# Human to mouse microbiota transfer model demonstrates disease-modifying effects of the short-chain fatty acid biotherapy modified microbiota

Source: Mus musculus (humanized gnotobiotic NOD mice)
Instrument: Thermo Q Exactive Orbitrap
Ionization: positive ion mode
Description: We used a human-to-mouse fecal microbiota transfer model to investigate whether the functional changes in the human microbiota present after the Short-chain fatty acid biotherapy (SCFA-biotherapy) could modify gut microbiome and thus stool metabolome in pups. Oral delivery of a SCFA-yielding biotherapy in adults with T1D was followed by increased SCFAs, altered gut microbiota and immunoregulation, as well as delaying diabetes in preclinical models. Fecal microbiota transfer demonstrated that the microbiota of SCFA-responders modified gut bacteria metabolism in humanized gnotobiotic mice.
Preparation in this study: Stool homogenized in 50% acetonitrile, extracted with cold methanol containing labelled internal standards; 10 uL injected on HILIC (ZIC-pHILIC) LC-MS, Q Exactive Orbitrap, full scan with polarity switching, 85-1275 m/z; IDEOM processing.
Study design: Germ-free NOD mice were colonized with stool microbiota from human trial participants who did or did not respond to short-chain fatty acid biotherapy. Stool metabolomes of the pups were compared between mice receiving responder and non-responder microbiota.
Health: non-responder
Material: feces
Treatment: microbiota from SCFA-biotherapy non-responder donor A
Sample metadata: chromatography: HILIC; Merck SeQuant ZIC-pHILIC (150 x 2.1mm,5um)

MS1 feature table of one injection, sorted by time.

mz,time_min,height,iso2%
351.176,11.80,1.7e6,-
127.050,11.81,4.9e6,-
245.161,11.81,1.9e6,-
175.072,11.81,1.7e6,-
214.082,11.81,1.2e6,-
275.124,11.83,6.1e6,-
386.157,11.83,3.2e6,-
279.109,11.83,2.9e6,-
342.081,11.83,1.5e6,-
256.093,11.83,1.2e6,-
247.129,11.84,6.1e6,-
205.083,11.84,4.4e6,-
184.072,11.84,3.2e6,-
202.119,11.84,2.5e6,-
266.076,11.84,2.2e6,-
399.179,11.84,2.2e6,-
255.097,11.84,2.1e6,-
182.057,11.84,1.9e6,-
348.178,11.84,1.7e6,-
264.145,11.84,1.6e6,-
437.157,11.84,1.2e6,-
321.130,11.86,1.6e6,-
272.150,11.87,1.9e6,-
112.051,11.89,5.4e6,-
188.038,11.89,1.6e6,-
208.635,11.89,1.4e6,-
214.092,11.89,1.2e6,-
331.162,11.90,6.0e6,-
198.124,11.90,1.8e6,-
230.139,11.92,5.4e6,-
281.150,11.92,4.1e6,-
306.148,11.92,3.5e6,-
319.150,11.92,2.4e6,-
301.138,11.93,2.8e6,-
323.124,11.93,1.7e6,-
180.066,11.93,1.6e6,-
293.150,11.93,1.4e6,-
222.055,11.93,1.3e6,-
336.128,11.93,1.3e6,-
198.088,11.95,5.8e6,-
228.099,11.95,4.6e6,-
446.261,11.95,2.2e6,-
355.150,11.95,2.0e6,-
313.153,11.95,1.7e6,-
416.262,11.95,1.4e6,-
321.146,11.95,1.2e6,-
192.124,11.95,1.2e6,-
388.256,11.96,3.5e6,-
329.085,11.96,2.6e6,-
499.204,11.96,1.7e6,-
389.208,11.98,1.9e6,-
209.139,11.98,1.3e6,-
217.091,11.99,4.6e6,-
183.066,11.99,2.5e6,-
358.162,11.99,1.6e6,-
410.167,11.99,1.5e6,-
262.082,11.99,1.4e6,-
310.150,11.99,1.4e6,-
262.165,11.99,1.2e6,-
312.145,11.99,1.2e6,-
332.193,12.01,3.5e6,-
177.088,12.01,3.1e6,-
272.135,12.01,3.0e6,-
206.045,12.01,2.7e6,-
165.055,12.01,2.2e6,-
168.102,12.01,1.6e6,-
344.148,12.01,1.4e6,-
349.177,12.01,1.3e6,-
144.606,12.01,1.3e6,-
278.093,12.01,1.2e6,-
427.183,12.02,3.7e6,-
295.092,12.02,1.2e6,-
185.064,12.04,6.3e6,-
273.107,12.04,4.9e6,-
253.082,12.04,2.2e6,-
320.182,12.04,1.2e6,-
194.632,12.04,1.2e6,-
217.155,12.05,4.8e6,-
304.187,12.05,2.8e6,-
209.093,12.05,1.3e6,-
224.056,12.05,1.2e6,-
234.044,12.05,1.2e6,-
304.139,12.07,4.0e6,-
213.124,12.07,3.4e6,-
144.077,12.07,2.7e6,-
347.125,12.07,2.7e6,-
185.056,12.07,1.9e6,-
313.176,12.07,1.5e6,-
285.055,12.08,1.6e6,-
417.197,12.08,1.4e6,-
130.602,12.08,1.4e6,-
233.123,12.08,1.2e6,-
211.072,12.10,6.2e6,-
399.186,12.10,3.4e6,-
170.093,12.10,2.3e6,-
417.246,12.10,1.8e6,-
246.061,12.10,1.6e6,-
187.072,12.11,5.4e6,-
235.109,12.14,2.6e6,-
287.160,12.14,1.6e6,-
